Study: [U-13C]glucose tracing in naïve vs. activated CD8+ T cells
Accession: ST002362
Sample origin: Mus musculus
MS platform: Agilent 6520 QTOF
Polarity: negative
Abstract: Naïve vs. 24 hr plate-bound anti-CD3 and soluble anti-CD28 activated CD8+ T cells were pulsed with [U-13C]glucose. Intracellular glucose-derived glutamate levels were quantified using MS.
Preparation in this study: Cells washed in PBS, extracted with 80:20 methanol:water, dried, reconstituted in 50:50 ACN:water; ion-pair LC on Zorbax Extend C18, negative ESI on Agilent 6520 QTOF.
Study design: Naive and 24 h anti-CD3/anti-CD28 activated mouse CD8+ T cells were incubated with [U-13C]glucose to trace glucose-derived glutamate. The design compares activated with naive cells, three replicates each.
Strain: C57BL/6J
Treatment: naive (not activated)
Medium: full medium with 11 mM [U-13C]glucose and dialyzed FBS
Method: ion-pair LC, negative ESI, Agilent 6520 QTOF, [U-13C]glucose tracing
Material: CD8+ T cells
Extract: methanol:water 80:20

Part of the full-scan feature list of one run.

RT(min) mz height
4.62 464.315 2.9e3
4.62 128.959 1.3e3
4.62 142.997 1.2e3
4.62 182.990 1.1e3
4.63 129.017 2.1e3
4.63 241.071 1.2e3
4.64 614.346 2.2e3
4.65 612.330 2.8e3
4.66 589.333 1.4e3
4.66 592.360 1.1e3
4.67 590.345 2.2e3
4.67 558.331 2.2e3
4.67 508.340 2.1e3
4.68 500.282 2.2e3
4.69 556.318 2.1e3
4.69 506.325 1.3e3
4.69 554.349 2.5e3
4.69 69.999 1.3e3
4.70 564.330 2.2e3
4.72 552.353 1.5e3
4.72 543.341 2.1e3
4.72 608.319 1.6e3
4.72 177.038 1.8e3
4.74 538.315 3.5e3
4.74 612.330 2.8e3
4.74 464.314 2.4e3
4.74 614.344 1.8e3
4.74 524.280 1.7e3
4.76 500.279 2.4e3
4.76 264.934 1.6e3
4.76 558.331 2.2e3
4.76 590.345 2.0e3
4.76 508.340 1.6e3
4.77 287.002 1.9e3
4.78 478.294 3.6e3
4.78 556.318 1.6e3
4.79 512.301 1.9e3
4.79 554.348 2.6e3
4.80 564.329 2.1e3
4.80 552.355 1.4e3
4.81 114.992 2.1e3
4.81 608.317 1.3e3
4.82 163.059 1.5e3
4.83 114.995 1.7e3
4.83 538.315 2.9e3
4.83 524.277 1.4e3
4.84 526.336 2.6e3
4.85 500.277 1.9e3
4.86 478.294 3.0e3
4.87 512.301 2.0e3
4.88 114.990 1.9e3
4.92 264.936 1.8e3
4.94 357.054 3.0e3
4.95 279.036 1.3e3
4.96 289.066 1.5e3
4.97 248.972 1.1e3
4.97 243.061 3.2e3
4.99 223.118 1.3e3
5.02 311.166 1.1e3
5.05 170.995 1.8e3
5.06 248.970 1.1e3
5.09 96.968 1.5e3
5.12 248.965 1.3e3
5.12 525.258 2.1e3
5.12 167.055 1.7e3
5.15 216.935 1.3e3
5.16 306.075 1.3e3
5.17 344.031 1.1e3
5.17 248.080 1.9e3
5.18 119.035 3.5e3
5.18 296.985 1.1e3
5.20 271.057 3.0e3
5.21 296.981 1.2e3
5.22 327.022 2.0e3
5.22 243.060 1.4e3
5.22 241.000 1.2e3
5.23 138.971 1.4e3
5.24 248.966 1.9e3
5.25 214.048 2.9e3
5.25 265.016 3.0e3
5.26 158.038 1.1e3
5.27 299.135 1.4e3
5.27 325.185 1.1e3
5.28 299.139 1.2e3
5.28 135.029 3.3e3
5.30 206.103 2.9e3
5.32 215.066 1.4e3
5.33 286.096 1.1e3
5.33 136.863 1.7e3
5.33 195.033 1.6e3
5.34 111.009 1.9e3
5.34 163.024 1.6e3
5.35 192.023 3.6e3
5.38 226.994 1.5e3
5.39 139.984 2.0e3
5.40 203.083 1.8e3
5.42 164.071 2.8e3
5.43 619.290 1.7e3
5.43 174.840 1.7e3
5.45 130.086 1.4e3
5.45 192.024 1.8e3
5.45 158.846 1.1e3
5.46 172.843 1.8e3
5.46 135.033 1.2e3
5.46 226.994 1.1e3
5.46 225.019 1.1e3
5.48 460.177 1.6e3
5.48 193.816 1.2e3
5.48 201.802 2.3e3
5.49 600.336 1.6e3
5.50 134.047 2.1e3
5.50 619.301 2.6e3
5.51 136.865 1.1e3
5.52 208.936 2.0e3
5.53 163.020 1.1e3
5.55 956.998 2.2e3
5.56 956.975 2.4e3
5.56 174.839 1.6e3
5.61 1034.014 1.1e3
5.62 404.640 1.4e3
5.65 1033.988 1.6e3
5.65 478.565 2.2e3
5.66 634.418 2.7e3
5.66 636.417 1.6e3
5.66 562.487 1.2e3
5.66 268.792 1.1e3
5.67 404.631 2.7e3
5.67 552.496 1.5e3
5.67 858.215 1.3e3
5.67 930.149 1.1e3
5.67 1229.869 1.1e3
5.67 179.056 1.1e3
5.67 338.691 1.5e3
5.67 492.596 1.2e3
5.68 1010.101 2.1e3
5.68 120.928 1.7e3
5.68 562.506 1.2e3
5.68 268.796 1.1e3
5.69 266.800 1.1e3
5.70 342.731 1.6e3
5.71 1227.911 1.7e3
5.71 998.117 1.4e3
5.71 1000.112 3.0e3
5.71 1303.846 1.3e3
5.71 490.598 1.3e3
5.71 1299.849 1.1e3
5.72 786.306 1.5e3
5.72 928.176 1.4e3
5.72 932.172 1.2e3
5.72 1223.916 1.1e3
5.72 1008.103 3.4e3
5.72 776.311 2.2e3
5.72 1301.844 1.4e3
5.72 1229.907 1.4e3
5.72 781.306 1.3e3
5.72 416.665 1.2e3
5.72 1225.913 1.7e3
5.72 930.173 1.6e3
5.72 712.369 1.1e3
5.72 1231.906 1.1e3
5.73 856.237 2.5e3
5.73 488.577 1.1e3
5.73 854.241 2.7e3
5.74 205.947 1.6e3
5.74 488.568 1.2e3
5.75 132.013 2.9e3
5.76 486.563 3.6e3
5.77 702.375 2.9e3
5.77 338.694 2.7e3
5.77 114.894 1.3e3
5.77 784.302 2.8e3
5.77 710.366 2.3e3
5.77 412.628 2.2e3
5.77 562.498 1.8e3
5.78 552.510 2.0e3
5.78 852.243 1.9e3
5.78 858.236 1.8e3
5.78 786.296 1.6e3
5.78 626.444 1.2e3
5.78 188.827 1.1e3
5.78 636.433 2.1e3
5.78 478.574 3.2e3
5.78 188.917 1.4e3
5.80 186.919 3.5e3
5.80 316.727 1.6e3
5.81 92.928 3.5e3
5.81 94.925 2.4e3
5.81 188.913 1.1e3
5.85 201.802 2.2e3
5.86 149.994 1.1e3
5.88 134.865 1.9e3
5.89 134.891 1.1e3
5.89 166.018 1.2e3
5.90 132.868 1.5e3
5.90 114.991 1.2e3
5.90 148.042 1.1e3
5.91 226.979 3.2e3
5.91 217.030 2.0e3
5.91 179.055 1.2e3
5.92 1033.988 2.0e3
